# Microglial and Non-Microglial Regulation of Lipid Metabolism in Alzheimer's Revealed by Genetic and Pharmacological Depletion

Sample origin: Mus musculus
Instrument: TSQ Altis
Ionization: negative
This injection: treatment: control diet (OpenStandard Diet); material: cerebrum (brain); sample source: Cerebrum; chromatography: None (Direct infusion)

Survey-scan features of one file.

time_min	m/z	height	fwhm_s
0.28	981.4	2.2e4	6
0.28	984.6	2.2e4	12
0.28	917.2	1.8e4	10
0.28	977.9	1.7e4	10
0.28	707.6	1.6e4	6
0.28	622.3	1.6e4	5
0.29	850.5	5.2e4	6
0.29	893.6	4.3e4	7
0.29	674.4	3.9e4	7
0.29	806.2	3.4e4	4
0.29	901.5	3.3e4	6
0.29	669.2	3.2e4	3
0.29	671.3	3.2e4	4
0.29	666.7	2.9e4	7
0.29	690.3	2.9e4	6
0.29	966.7	2.7e4	5
0.29	988.6	2.6e4	10
0.29	918.7	2.5e4	7
0.29	951.5	2.4e4	9
0.29	965.5	2.0e4	16
0.31	863.8	4.9e4	6
0.31	934.2	3.8e4	6
0.31	898.5	3.6e4	7
0.31	731.8	3.3e4	5
0.31	911.7	3.1e4	9
0.31	707.4	2.8e4	24
0.31	676.5	2.8e4	4
0.31	870.5	2.7e4	7
0.31	915.0	2.3e4	6
0.31	926.2	2.2e4	10
0.31	895.6	2.1e4	10
0.31	998.4	1.7e4	14
0.31	956.0	1.4e4	4
0.31	929.8	1.4e4	8
0.32	714.5	3.8e4	4
0.32	915.9	3.0e4	7
0.32	939.6	2.9e4	31
0.32	875.2	2.9e4	8
0.32	910.7	2.8e4	18
0.32	620.4	2.7e4	4
0.32	992.7	2.4e4	15
0.32	955.3	2.3e4	7
0.33	828.9	3.6e4	6
0.33	897.2	3.4e4	11
0.33	704.1	3.4e4	5
0.33	683.2	3.1e4	8
0.33	974.6	3.1e4	10
0.33	855.1	2.8e4	6
0.33	650.5	2.6e4	16
0.33	942.2	2.6e4	8
0.33	610.6	2.2e4	5
0.33	982.4	2.1e4	9
0.33	635.0	1.7e4	5
0.35	818.8	5.1e4	6
0.35	634.4	3.0e4	7
0.35	875.9	2.9e4	2
0.35	610.4	2.7e4	18
0.35	980.6	2.6e4	3
0.35	952.0	2.5e4	6
0.35	958.6	2.4e4	17
0.35	606.9	1.9e4	12
0.35	605.1	1.9e4	10
0.36	844.7	9.0e4	15
0.36	758.5	5.1e4	12
0.36	897.6	3.6e4	11
0.36	903.6	3.5e4	20
0.36	956.6	3.5e4	9
0.36	616.4	3.1e4	6
0.36	969.6	2.7e4	12
0.36	935.3	2.2e4	8
0.36	981.9	1.8e4	7
0.37	699.3	4.6e4	6
0.37	644.4	2.7e4	17
0.37	964.5	2.6e4	13
0.37	950.1	2.6e4	7
0.37	802.1	2.4e4	11
0.37	691.8	2.4e4	10
0.37	969.4	2.1e4	8
0.37	628.2	1.4e4	6
0.39	852.6	4.1e4	19
0.39	931.7	3.6e4	9
0.39	912.9	3.3e4	18
0.39	984.7	3.1e4	10
0.39	996.3	2.9e4	10
0.39	643.1	2.8e4	5
0.39	928.9	2.6e4	8
0.39	982.7	2.0e4	10
0.39	623.8	1.7e4	7
0.39	968.0	1.6e4	8
0.40	801.5	5.1e4	21
0.40	959.5	3.5e4	11
0.40	714.7	3.1e4	4
0.40	981.4	2.9e4	4
0.40	946.7	2.9e4	16
0.40	665.3	2.8e4	6
0.40	653.4	2.8e4	15
0.41	904.7	5.6e4	20
0.41	759.4	5.0e4	13
0.41	829.5	3.4e4	3
0.41	933.8	3.1e4	6
0.41	928.5	3.0e4	6
0.41	918.5	3.0e4	9
0.41	961.3	2.6e4	9
0.43	891.6	7.1e4	11
0.43	938.6	3.8e4	10
0.43	935.6	3.6e4	6
0.43	855.6	3.3e4	8
0.43	965.8	3.0e4	16
0.43	990.7	2.8e4	8
0.43	931.3	2.2e4	6
0.44	844.3	4.0e4	9
0.44	922.1	3.0e4	6
0.44	979.8	2.9e4	15
0.44	955.6	2.8e4	8
0.44	995.6	2.6e4	22
0.44	926.5	2.5e4	14
0.44	611.0	1.9e4	5
0.45	739.5	9.8e4	11
0.45	898.6	4.0e4	6
0.45	621.4	3.5e4	6
0.45	869.0	3.2e4	10
0.45	682.8	3.1e4	5
0.45	618.4	3.0e4	21
0.45	972.7	2.2e4	10
0.47	873.6	3.8e4	17
0.47	829.2	3.6e4	10
0.47	997.4	2.7e4	6
0.47	989.1	2.6e4	6
0.47	948.6	2.3e4	13
0.47	929.9	1.4e4	2
0.48	648.3	3.3e4	16
0.48	668.3	2.4e4	19
0.48	952.5	2.4e4	17
0.48	988.1	2.1e4	16
0.49	675.5	4.4e4	16
0.49	876.7	4.2e4	14
0.49	874.8	3.8e4	11
0.49	677.6	2.1e4	10
0.49	943.1	1.9e4	3
0.49	984.0	1.7e4	6
0.49	940.1	1.7e4	6
0.51	757.6	5.9e4	32
0.51	690.5	4.4e4	9
0.51	817.9	4.3e4	5
0.51	620.0	3.9e4	9
0.51	957.7	2.7e4	19
0.51	973.7	2.6e4	8
0.51	626.4	2.4e4	6
0.52	645.4	3.9e4	21
0.52	636.6	2.3e4	7
0.52	930.6	2.2e4	14
0.54	894.9	4.2e4	7
0.54	692.5	3.8e4	9
0.54	919.1	3.0e4	8
0.54	918.2	3.0e4	10
0.54	999.5	2.8e4	6
0.54	981.6	2.5e4	6
0.54	917.4	2.4e4	6
0.54	952.0	2.0e4	7
0.54	978.7	1.8e4	21
0.54	622.0	1.3e4	4
0.55	813.6	5.3e4	26
0.55	828.6	4.1e4	29
0.55	941.8	3.6e4	3
0.55	612.4	3.5e4	12
0.55	845.9	3.1e4	6
0.55	969.0	3.0e4	6
0.55	706.1	2.2e4	6
0.56	851.7	4.2e4	8
0.56	677.1	4.0e4	5
0.56	658.3	3.9e4	29
0.56	894.6	3.4e4	26
0.56	668.4	2.4e4	16
0.56	931.6	2.3e4	14
0.56	964.8	2.0e4	9
0.58	967.5	4.1e4	4
0.58	619.2	4.1e4	8
0.58	913.5	3.8e4	33
0.58	992.0	3.5e4	14
0.58	937.6	3.4e4	7
0.58	713.2	3.4e4	6
0.58	973.0	2.7e4	5
0.58	648.8	2.7e4	6
0.58	933.3	2.4e4	23
0.58	952.8	2.0e4	5
0.59	843.4	6.4e4	3
0.59	870.7	4.1e4	11
0.59	900.7	3.5e4	6
0.59	604.4	3.3e4	26
0.59	946.4	3.0e4	5
0.59	974.8	2.8e4	6
0.59	944.1	2.7e4	12
0.59	706.8	2.2e4	11
0.60	947.3	3.0e4	22
0.60	634.4	2.7e4	8
0.60	926.8	2.3e4	23
0.60	652.4	2.1e4	18
0.60	919.9	2.0e4	9
0.62	879.6	4.5e4	22
0.62	922.8	4.1e4	10
0.62	705.3	3.1e4	23
0.62	896.8	2.8e4	10
0.62	959.1	2.7e4	11
0.62	930.4	2.4e4	6
0.62	898.2	1.9e4	8
0.63	872.6	4.6e4	18
0.63	880.1	3.5e4	6
0.63	819.2	3.4e4	6
0.63	657.5	2.4e4	15
0.63	961.7	2.1e4	26
0.64	859.3	3.7e4	7
0.64	626.7	3.4e4	5
0.64	997.6	2.8e4	26
0.64	666.4	2.8e4	15
0.66	952.6	3.2e4	14
0.66	621.2	2.9e4	6
0.66	958.3	2.9e4	6
0.66	899.0	2.6e4	7
0.66	966.4	2.0e4	18
0.66	617.7	1.4e4	6
0.67	609.3	3.7e4	28
0.67	910.5	3.6e4	14
0.67	624.8	2.8e4	5
0.67	644.2	2.7e4	5
0.68	830.6	5.8e4	4
0.68	803.6	3.5e4	14
0.68	994.9	2.8e4	10
0.68	993.7	2.5e4	17
0.68	854.9	2.4e4	9
0.68	873.9	2.1e4	5
0.68	959.7	2.0e4	26
0.70	827.6	6.5e4	34
0.70	903.5	3.1e4	5
0.70	697.7	3.1e4	9
0.70	640.4	3.0e4	8
0.70	654.4	2.8e4	10
0.70	803.9	2.2e4	11
0.71	665.4	3.3e4	14
0.71	909.9	3.1e4	6
0.71	713.8	2.7e4	6
0.71	942.9	2.5e4	8
0.71	934.9	2.4e4	24
0.71	873.1	1.7e4	6
0.72	879.7	3.7e4	8
0.72	954.9	3.2e4	12
0.72	896.4	2.8e4	22
0.72	629.4	2.8e4	24
0.72	927.9	2.7e4	7
0.72	830.1	2.5e4	7
0.72	957.2	2.4e4	13
0.72	969.7	2.3e4	17
0.72	650.4	2.3e4	26
0.74	897.6	4.4e4	13
0.74	976.5	2.8e4	11
0.74	945.9	2.7e4	5
0.74	941.4	2.7e4	18
0.74	618.2	2.3e4	4
0.75	783.0	5.0e4	6
0.75	850.3	3.5e4	10
0.75	917.6	3.5e4	37
0.75	967.4	3.0e4	7
0.75	980.6	2.9e4	10
0.75	932.2	2.4e4	8
0.75	682.2	1.8e4	8
0.76	761.8	4.6e4	6
0.76	868.6	4.4e4	41
0.76	847.4	4.2e4	5
0.76	923.0	3.8e4	2
0.76	988.1	2.6e4	12
0.76	995.9	2.6e4	3
0.78	712.2	4.8e4	6
0.78	881.5	4.1e4	14
0.78	973.5	3.6e4	11
0.78	960.7	3.2e4	10
0.78	977.5	3.2e4	9
0.78	900.1	3.1e4	3
0.78	635.0	2.4e4	7
0.78	878.1	2.4e4	16
0.78	636.4	2.1e4	13
0.79	823.7	5.8e4	18
0.79	852.8	3.4e4	6
0.79	946.8	3.2e4	6
0.80	657.4	3.4e4	7
0.80	964.9	3.2e4	7
0.80	828.3	2.8e4	6
0.80	969.3	2.4e4	12
0.80	937.4	2.3e4	10
0.80	884.0	2.1e4	7
0.80	940.1	2.1e4	16
0.80	622.8	1.2e4	4
0.82	994.1	2.6e4	10
0.82	983.8	2.5e4	6
0.82	911.8	2.2e4	8
0.82	953.9	1.7e4	9
0.82	636.0	1.5e4	5
0.83	690.5	5.8e4	12
0.83	951.1	2.9e4	6
0.83	938.7	2.6e4	7
0.83	991.8	2.4e4	6
0.84	976.8	3.9e4	14
0.84	638.6	3.7e4	6
0.84	935.6	2.9e4	6
0.84	957.8	1.9e4	9
0.86	873.7	4.4e4	6
0.86	958.8	4.1e4	8
0.86	610.4	3.6e4	21
0.86	942.7	3.5e4	5
0.86	908.1	3.0e4	3
0.86	903.1	2.9e4	8
0.86	649.0	2.7e4	4
0.86	974.0	2.0e4	8
0.86	897.9	1.9e4	4
0.88	901.0	3.6e4	6
0.88	981.3	2.8e4	7
0.88	856.1	2.5e4	6
0.88	625.0	2.4e4	9
0.90	853.1	3.3e4	5
0.90	879.4	3.1e4	10
0.90	935.2	2.7e4	4
0.90	972.7	2.6e4	8
0.90	636.8	2.3e4	6
0.91	707.3	3.1e4	10
0.91	976.0	2.6e4	11
0.91	900.1	1.8e4	8
0.91	608.7	1.6e4	8
0.92	897.4	3.9e4	6
0.92	955.1	3.4e4	5
0.92	855.0	3.1e4	4
0.92	984.8	2.5e4	3
0.92	953.0	2.1e4	10
0.92	719.9	1.2e4	6
0.94	921.8	1.9e4	6
